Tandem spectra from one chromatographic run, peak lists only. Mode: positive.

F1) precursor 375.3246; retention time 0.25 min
83.068/238;98.116/93;116.095/123;116.129/300;127.100/35;136.105/35
156.163/69;158.146/999;159.148/107;186.182/81;191.108/59;198.121/43
226.083/40;256.178/36;296.258/41;296.774/37;300.267/53;375.329/49

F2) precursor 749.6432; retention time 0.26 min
116.129/130;158.146/249;434.385/54;573.508/155;574.509/55;591.522/999
592.523/335;593.530/42;749.642/841

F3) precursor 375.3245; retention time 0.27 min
83.067/285;88.095/62;98.117/133;99.118/31;113.080/42;115.097/39
116.092/241;116.130/424;117.096/34;132.127/46;158.146/999;159.149/86
186.182/122;187.139/34;191.111/38;296.263/32

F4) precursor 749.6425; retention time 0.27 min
116.129/99;158.146/321;398.355/39;434.385/35;573.506/177;574.508/54
591.520/999;592.522/369;593.526/78;749.641/771

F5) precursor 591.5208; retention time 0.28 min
98.115/59;116.094/141;116.129/464;117.130/57;129.127/41;156.165/52
158.145/999;159.149/76;170.018/36;176.098/37;185.994/109;207.052/45
236.080/58;398.355/69;434.381/132;573.510/145;574.508/52;591.520/873

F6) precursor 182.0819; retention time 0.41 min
77.042/58;91.058/999;92.060/139;95.052/247;103.057/53;107.052/377
109.067/33;117.062/56;118.066/34;119.053/188;120.055/45;123.048/50
135.067/32;136.076/66

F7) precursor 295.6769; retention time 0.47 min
84.088/58;102.058/45;103.056/44;120.084/999;129.104/150;130.084/54
136.079/102;147.117/53;165.055/129;166.085/255;180.118/44;216.065/57

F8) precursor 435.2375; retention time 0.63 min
129.106/289;140.072/196;143.118/169;166.059/167;188.071/999;189.076/219
201.123/267;203.103/928;205.097/174;215.138/180;229.156/270;231.097/658
231.169/266;233.147/251;244.166/503;247.126/177;325.189/353;358.207/245

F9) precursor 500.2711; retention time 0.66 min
110.075/152;120.083/122;129.104/999;132.105/164;146.060/130;188.071/390
195.114/190;197.131/227;222.122/202;223.106/216;231.109/148;240.136/694
243.135/310;286.140/153;351.166/186;369.177/373;387.190/144;500.269/352

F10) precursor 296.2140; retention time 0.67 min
84.051/102;98.101/211;102.058/83;113.061/86;116.073/231;120.084/999
121.085/92;136.080/106;158.119/479;159.120/113;166.088/291;186.094/146
198.187/95;225.146/97;231.116/134;238.176/85;256.192/135;296.216/301

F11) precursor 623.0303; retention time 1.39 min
136.061/130;165.945/145;252.994/150;292.927/168;311.947/139;337.955/151
342.195/153;352.950/190;373.962/144;415.971/333;416.964/189;456.002/161
475.985/210;477.998/166;478.080/141;540.000/968;558.007/175;623.029/999

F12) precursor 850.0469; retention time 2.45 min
308.189/57;356.164/85;398.797/71;441.294/63;507.147/57;518.500/94
522.889/90;562.921/104;591.901/73;604.041/56;605.529/85;611.920/71
739.197/56;808.001/999;808.127/85;808.985/105;809.021/117;825.869/68

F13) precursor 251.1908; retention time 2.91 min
84.085/999;85.086/123;101.046/74;103.057/95;114.092/54;129.104/448
141.156/65;147.113/73;152.148/108;156.076/57;177.108/58;197.164/82
198.171/55;213.124/60;218.100/60;219.089/64;229.044/62;244.172/57

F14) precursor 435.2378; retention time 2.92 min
129.106/246;130.065/99;136.078/105;141.102/82;183.152/136;185.090/121
195.076/93;203.103/999;211.141/173;213.087/78;217.079/85;226.152/133
231.099/592;244.167/275;245.169/117;325.187/109;358.207/247;396.225/205

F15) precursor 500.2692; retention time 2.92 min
84.084/207;110.075/147;129.103/999;130.107/169;195.111/147;197.132/354
222.120/230;223.118/139;240.133/978;243.134/133;260.197/182;286.135/200
323.168/168;333.154/143;341.176/139;351.169/133;369.177/355;500.265/269

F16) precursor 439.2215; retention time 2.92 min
110.075/259;120.083/345;136.076/313;143.120/807;155.084/277;166.089/220
199.106/238;215.140/876;221.107/202;226.154/195;267.108/238;331.177/201
352.195/233;354.169/999;354.665/370;356.142/426;396.146/337;424.144/430

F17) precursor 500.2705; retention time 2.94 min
84.084/185;102.061/95;110.073/138;129.105/999;130.106/94;132.104/105
136.076/96;171.085/95;195.114/130;197.128/186;222.127/190;240.134/429
241.137/121;243.132/144;286.144/112;323.171/105;369.174/264;500.272/194

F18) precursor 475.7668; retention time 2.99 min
102.059/219;129.104/424;169.098/303;187.112/363;197.127/251;201.124/283
215.140/999;217.083/381;229.117/351;229.154/233;230.120/306;240.134/268
243.132/313;244.094/343;404.731/898;405.226/497;405.733/272;426.240/284

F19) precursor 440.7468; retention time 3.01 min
84.085/810;110.074/659;129.103/476;132.107/475;195.088/464;201.123/388
213.088/739;215.138/316;229.155/572;233.154/332;308.167/725;314.128/479
316.162/659;324.676/547;330.163/363;408.271/533;436.271/999;440.747/872

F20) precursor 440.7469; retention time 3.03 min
84.084/291;110.074/999;129.104/749;167.094/201;185.092/334;187.107/314
195.087/213;201.128/197;213.090/444;215.137/323;229.153/456;233.154/322
240.138/249;308.171/689;316.160/208;324.671/335;436.263/376;440.745/385

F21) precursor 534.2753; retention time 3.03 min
84.084/183;102.058/189;129.105/352;140.072/399;168.064/259;169.097/255
183.150/301;185.092/198;201.124/316;203.104/999;204.102/242;231.098/801
240.137/295;294.178/238;301.114/248;302.134/247;325.182/239;407.197/249

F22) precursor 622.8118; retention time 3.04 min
129.107/69;203.103/999;204.107/78;231.096/135;244.088/67;269.124/76
416.193/133;430.228/68;441.181/67;442.181/66;464.721/177;507.261/112
521.261/85;606.255/71;620.295/83;621.264/85;621.297/105;622.814/162

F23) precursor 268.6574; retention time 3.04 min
84.086/288;86.101/145;98.991/74;110.076/250;120.085/269;127.086/124
129.104/999;130.106/148;156.105/94;158.115/75;176.127/82;196.082/89
205.097/74;223.109/82;225.178/86;238.139/85;258.151/79;260.141/92

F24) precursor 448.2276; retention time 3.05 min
102.060/231;110.075/514;129.106/431;132.104/318;183.115/280;183.152/226
189.088/255;197.131/334;201.125/719;203.104/999;216.095/371;217.083/510
219.133/291;229.155/268;231.171/365;240.137/301;297.157/271;298.142/269

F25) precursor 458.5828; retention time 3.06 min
86.101/365;110.073/368;129.104/432;136.079/421;183.110/316;201.125/397
202.084/413;215.141/390;229.158/836;230.076/999;230.111/388;230.155/534
231.095/504;233.150/314;245.075/454;309.121/410;345.221/555;441.280/328

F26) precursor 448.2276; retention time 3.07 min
129.105/648;143.083/183;166.085/169;173.130/225;175.111/169;197.128/184
199.074/259;199.178/226;201.123/431;203.104/999;215.141/213;216.099/387
217.083/591;229.114/304;263.140/432;269.158/316;312.156/173;369.174/227

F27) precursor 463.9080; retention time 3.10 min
86.099/201;102.058/286;110.074/701;129.105/460;136.076/250;201.124/283
203.103/231;215.138/999;221.103/256;231.098/246;263.137/342;267.107/270
279.137/193;297.152/184;354.168/322;378.139/191;396.152/253;454.241/396

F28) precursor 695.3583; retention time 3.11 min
102.060/49;215.139/225;216.141/62;285.161/49;355.192/49;373.215/83
383.232/52;457.243/59;481.212/169;501.190/55;522.794/51;574.309/54
588.296/47;642.274/51;692.359/146;692.884/50;693.346/114;695.356/999

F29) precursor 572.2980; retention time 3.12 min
129.104/392;203.102/755;215.140/378;229.121/403;229.153/999;230.160/527
231.102/682;313.192/534;328.224/313;329.145/358;331.165/359;332.146/364
337.686/318;344.180/369;442.229/371;464.719/884;507.267/392;543.277/416

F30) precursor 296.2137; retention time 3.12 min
81.074/215;84.085/302;86.101/278;98.100/999;110.075/228;116.073/986
116.112/242;120.084/642;123.115/209;129.107/363;130.064/199;136.076/309
158.119/901;169.120/241;179.142/247;225.151/451;238.172/244;296.214/272

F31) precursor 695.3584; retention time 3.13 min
215.133/144;216.098/137;229.156/124;244.090/98;263.141/89;300.137/90
346.203/92;383.232/107;384.188/91;463.229/100;464.260/97;481.212/217
588.789/105;643.852/114;692.357/158;693.317/135;693.368/103;695.355/999

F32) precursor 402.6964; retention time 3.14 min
86.098/384;102.058/198;110.075/608;115.090/243;120.082/999;129.105/269
132.104/152;143.120/615;145.066/151;166.086/487;171.114/149;201.123/275
215.106/155;226.115/222;290.158/276;308.169/186;309.172/162;351.146/198

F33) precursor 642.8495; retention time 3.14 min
129.106/300;133.062/156;229.156/189;231.094/124;234.108/200;292.169/123
303.161/127;398.163/172;400.207/145;413.190/133;416.174/187;431.244/140
456.235/154;462.217/121;529.252/136;640.312/176;640.842/119;642.847/999

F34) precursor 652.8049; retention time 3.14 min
129.106/133;147.115/63;203.099/66;215.109/52;226.115/57;244.126/74
258.144/54;276.156/83;355.161/54;373.167/68;464.719/102;465.209/63
469.224/71;572.634/83;649.012/57;650.331/58;651.301/120;652.803/999

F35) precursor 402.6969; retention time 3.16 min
86.101/230;110.074/668;120.083/999;129.106/485;143.120/581;159.093/173
166.088/227;171.113/234;173.126/144;187.104/179;187.146/147;201.125/350
215.136/170;249.125/149;267.105/176;290.162/162;308.169/349;350.144/171

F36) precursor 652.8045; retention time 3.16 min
129.103/154;201.125/88;207.110/51;226.115/109;229.117/115;244.140/53
276.156/79;355.161/86;410.197/60;450.220/61;465.211/67;507.766/99
530.772/67;572.628/59;649.335/58;649.861/51;650.311/51;652.802/999

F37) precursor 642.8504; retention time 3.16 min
110.073/198;215.103/183;229.155/233;234.110/201;398.166/199;399.150/151
401.174/166;414.237/200;416.177/273;512.229/158;529.261/170;574.292/161
576.824/198;639.346/169;640.316/179;641.279/167;641.346/329;642.846/999

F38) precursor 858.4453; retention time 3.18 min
315.176/121;428.246/123;545.307/168;615.332/246;616.358/128;617.324/202
618.295/138;620.256/145;643.349/124;652.807/195;653.337/123;674.367/148
699.844/124;738.345/140;742.323/146;855.429/143;856.419/211;858.448/999

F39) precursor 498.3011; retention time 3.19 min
84.050/218;86.101/191;112.089/152;120.083/242;129.068/199;129.107/264
136.078/202;195.076/254;201.124/195;213.086/151;217.112/164;226.119/308
240.140/151;252.115/154;268.141/370;286.149/173;399.235/347;498.299/999

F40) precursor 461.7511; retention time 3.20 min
86.100/335;120.083/360;136.077/499;159.091/219;165.057/260;182.082/251
187.109/193;201.123/770;215.140/476;229.120/290;263.142/240;299.704/264
314.672/250;357.219/586;371.212/267;404.240/214;459.311/493;461.751/999

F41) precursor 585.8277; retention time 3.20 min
124.091/137;129.105/909;229.155/246;247.146/170;248.148/136;274.155/231
292.164/331;357.204/143;461.751/314;462.247/145;476.765/214;477.263/152
526.296/389;540.319/129;577.307/161;577.819/148;583.272/133;585.825/999

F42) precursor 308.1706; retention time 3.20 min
84.088/294;86.100/207;91.059/327;119.053/362;129.103/780;136.078/999
141.104/263;161.120/203;166.060/260;201.125/702;202.123/291;209.095/243
214.115/385;235.119/419;240.129/233;248.160/228;253.165/256;306.135/213

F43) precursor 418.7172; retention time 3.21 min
86.098/236;110.075/181;120.083/339;129.103/624;132.103/290;136.077/321
143.119/273;159.096/201;181.095/180;187.109/192;187.145/999;188.145/193
189.123/205;201.124/852;229.119/322;247.114/218;263.140/243;286.136/211

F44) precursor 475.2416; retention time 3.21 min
86.100/299;129.105/549;136.077/262;159.093/357;170.061/311;197.129/286
201.124/999;215.138/515;217.080/290;229.114/464;231.171/369;233.149/630
243.133/545;245.075/858;249.100/228;260.191/234;312.158/233;344.144/320

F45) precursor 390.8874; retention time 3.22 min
84.085/335;86.101/164;102.058/224;120.067/453;124.089/964;127.088/147
129.106/999;132.103/136;136.077/262;183.151/144;209.105/129;229.153/148
246.132/219;247.143/356;263.107/159;274.160/187;281.125/243;338.144/255

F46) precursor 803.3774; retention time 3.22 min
355.200/205;415.254/638;416.254/225;424.222/510;442.236/266;472.273/320
555.195/214;559.311/249;560.306/250;573.212/240;640.292/318;650.276/299
658.295/326;668.285/999;669.293/416;686.301/734;687.298/264;803.381/946

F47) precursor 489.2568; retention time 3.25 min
86.101/159;110.076/252;120.083/318;129.103/272;155.117/196;167.082/167
183.115/173;197.128/156;199.105/152;200.142/165;201.125/999;215.140/250
231.101/169;241.139/176;243.154/182;245.077/275;247.121/164;263.140/331

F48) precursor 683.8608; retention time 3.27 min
129.110/46;215.146/48;229.156/57;263.139/49;369.171/66;471.249/71
483.228/54;508.246/48;568.829/53;585.835/59;665.281/49;674.370/87
675.855/69;680.866/88;681.366/85;681.862/52;682.311/51;683.862/999

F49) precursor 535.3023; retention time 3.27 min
101.074/327;120.081/374;129.105/999;136.076/387;173.128/230;195.081/166
201.087/174;201.125/187;215.142/193;240.143/205;243.137/210;264.173/196
275.141/350;292.167/327;389.721/608;439.262/335;471.244/168;535.303/867

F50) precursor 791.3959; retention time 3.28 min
215.137/60;217.086/59;229.119/62;263.142/80;268.130/103;286.180/208
357.208/220;399.170/83;435.190/999;436.195/250;506.225/171;507.228/60
561.251/61;642.339/59;787.866/57;789.373/80;789.420/78;791.392/388

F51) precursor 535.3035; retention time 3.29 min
84.050/127;120.084/118;129.105/824;136.076/411;189.092/109;201.124/111
217.087/145;244.091/123;263.133/122;275.143/110;292.166/113;295.164/122
389.727/311;420.222/134;439.265/323;491.258/173;492.264/101;535.302/999

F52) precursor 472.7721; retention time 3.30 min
86.102/364;129.105/553;136.077/965;146.117/291;157.133/299;173.092/472
183.151/247;197.134/243;200.140/264;201.126/907;215.145/391;229.156/999
230.076/401;231.097/268;233.148/367;247.106/348;389.725/436;391.160/249

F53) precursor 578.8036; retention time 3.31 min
120.083/117;133.062/159;136.077/246;187.071/124;201.124/139;203.103/112
229.117/169;229.153/153;234.111/179;263.143/165;277.117/124;286.140/175
399.224/141;413.131/120;575.309/208;576.294/215;577.298/999;578.800/232

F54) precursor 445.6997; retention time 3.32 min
110.076/404;120.083/999;132.081/323;136.076/593;159.093/954;165.055/267
170.061/313;173.129/219;182.083/320;201.125/288;202.082/277;221.128/232
239.115/269;275.124/316;314.135/246;324.144/531;404.167/237;416.183/275

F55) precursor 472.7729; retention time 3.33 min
86.100/369;120.083/168;129.102/513;132.103/348;136.077/337;173.094/221
183.149/162;187.109/184;201.126/313;228.133/225;229.118/349;229.154/999
230.079/539;231.102/196;243.134/381;243.170/206;255.111/180;442.262/195

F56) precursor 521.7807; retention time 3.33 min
120.083/353;136.078/999;182.078/249;185.133/531;201.123/272;203.103/519
219.132/248;233.130/251;243.134/244;259.110/275;279.130/607;293.115/365
295.164/192;317.186/230;338.169/318;398.721/581;462.251/286;521.780/710

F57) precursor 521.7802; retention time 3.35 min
120.083/316;136.078/999;157.134/180;217.081/176;229.121/179;279.131/227
317.189/269;331.184/217;338.167/209;356.172/217;366.721/196;380.716/177
398.715/233;399.220/228;423.237/173;440.252/324;462.249/254;521.779/586

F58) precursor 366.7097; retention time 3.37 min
110.072/244;112.089/192;120.084/999;121.088/173;129.103/287;143.119/167
159.092/130;162.058/152;170.060/125;173.092/99;173.127/399;185.091/227
196.110/146;235.118/238;244.125/98;245.133/122;295.151/112;327.990/104

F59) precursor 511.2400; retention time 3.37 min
91.059/107;102.058/114;120.085/518;136.078/999;141.103/116;183.155/108
187.071/119;189.087/99;200.108/98;201.127/99;217.081/178;229.155/101
233.096/109;237.137/99;251.105/175;293.119/141;334.139/145;366.177/105

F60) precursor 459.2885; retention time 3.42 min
84.084/359;86.099/602;110.075/325;113.074/341;120.083/757;126.058/240
129.105/415;143.120/448;169.133/301;170.096/401;173.128/239;187.145/240
189.086/999;197.108/267;198.089/323;201.123/560;215.138/251;217.086/353

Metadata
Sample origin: Homo sapiens
MS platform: maXis
This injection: material: sputum; clinical group: cystic fibrosis; method: Bruker maXis Impact II, C18 reversed-phase LC-MS/MS; extract: ethyl acetate and methanol
Title: Longitudinal CF Sputum Samples
MassIVE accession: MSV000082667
